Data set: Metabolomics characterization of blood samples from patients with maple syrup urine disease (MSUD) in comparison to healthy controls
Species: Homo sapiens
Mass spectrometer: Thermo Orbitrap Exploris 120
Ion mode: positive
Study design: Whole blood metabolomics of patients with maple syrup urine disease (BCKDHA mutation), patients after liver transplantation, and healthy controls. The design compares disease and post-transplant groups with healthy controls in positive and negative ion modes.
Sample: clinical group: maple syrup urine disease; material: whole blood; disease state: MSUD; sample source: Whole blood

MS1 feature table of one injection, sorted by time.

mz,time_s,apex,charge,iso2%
508.0032,59,1.4e5,-,-
362.9853,59,2.1e5,-,-
367.0745,59,1.5e5,-,-
346.0094,59,1.3e6,1,-
98.5122,59,9.4e5,-,-
269.1609,59,1.4e5,-,-
289.9663,59,1.3e5,-,-
99.5124,59,1.5e6,-,-
219.1339,59,8.4e5,1,-
82.5371,59,7.7e5,-,-
100.5101,59,6.2e5,-,-
245.0768,59,2.8e5,-,-
181.0529,59,2.3e5,-,-
266.9666,60,1.2e6,1,-
113.0348,60,4.4e5,-,-
314.0910,60,2.5e5,2,-
349.0177,60,1.3e5,-,-
158.9614,60,1.4e6,1,-
306.0756,60,5.3e5,-,-
293.1090,60,1.7e5,-,-
79.0179,60,1.4e6,-,-
213.1234,60,1.3e6,1,-
331.0538,60,1.1e6,-,-
236.9302,60,9.1e5,-,-
99.5313,60,7.3e5,-,-
118.1228,60,3.3e5,-,-
448.2905,60,2.5e5,-,-
235.1190,60,1.2e5,-,-
147.0441,61,1.6e6,-,-
118.0864,61,1.1e6,-,-
68.1291,61,4.2e5,-,-
473.1768,61,3.6e5,-,-
365.8834,61,2.9e5,-,-
527.0836,61,2.6e5,-,-
204.0630,61,2.3e5,-,-
448.0406,61,2.0e5,-,-
264.1449,61,4.2e5,-,-
522.0773,61,3.6e5,-,-
111.0204,61,3.6e5,-,-
318.1197,61,2.5e5,-,-
172.9774,61,1.7e5,-,-
338.6426,61,1.4e5,-,-
266.0337,61,1.4e5,-,-
199.9880,61,1.2e5,-,-
187.6235,61,6.5e5,2,-
530.1286,61,5.6e5,1,-
351.5271,61,2.0e5,-,-
127.0391,61,1.9e5,-,-
108.5178,61,1.8e5,-,-
112.0182,61,1.6e5,-,-
83.5359,61,1.4e5,-,-
68.2407,61,8.9e5,-,-
81.5206,61,5.5e5,-,-
879.1192,61,3.2e5,-,-
271.1526,61,2.2e5,-,-
91.0277,61,2.1e5,-,-
114.9717,61,1.4e5,-,-
374.2398,62,9.0e5,1,-
158.0029,62,2.9e5,-,-
958.1618,62,2.3e5,-,-
119.0493,62,1.2e6,-,-
640.1171,62,7.6e5,-,-
479.5844,62,7.2e5,-,-
363.1551,62,5.8e5,-,-
632.6343,62,5.7e5,-,-
318.0675,62,5.0e5,-,-
130.1591,62,4.0e5,-,-
177.0330,62,2.3e5,-,-
350.0154,62,2.2e5,-,-
236.0958,62,1.8e5,-,-
671.0759,62,1.7e5,-,-
200.1281,62,1.7e5,-,-
587.0372,62,9.6e5,2,-
191.0483,62,5.3e5,-,-
121.0650,62,3.9e5,-,-
667.0783,62,3.8e5,-,-
307.5617,62,3.1e5,-,-
409.0845,62,2.9e5,-,-
151.0353,62,2.8e5,-,-
231.0436,62,2.0e5,-,-
364.1173,63,1.4e6,-,-
355.0739,63,7.6e5,-,-
319.0625,63,6.4e5,-,-
485.1207,63,6.4e5,-,-
584.3069,63,3.3e5,-,-
369.3516,63,3.1e5,-,-
159.1128,63,3.0e5,-,-
89.5069,63,3.0e5,-,-
492.9744,63,2.7e5,-,-
235.0208,63,2.5e5,-,-
309.0784,63,1.2e6,-,-
335.0431,63,9.7e5,-,-
921.2356,63,4.5e5,-,-
153.2909,63,4.2e5,-,-
170.0964,63,2.2e5,-,-
638.6170,63,1.9e5,-,-
68.2407,63,1.7e6,-,-
920.7368,63,9.5e5,-,-
191.0485,63,8.5e5,-,-
308.0701,63,8.0e5,-,-
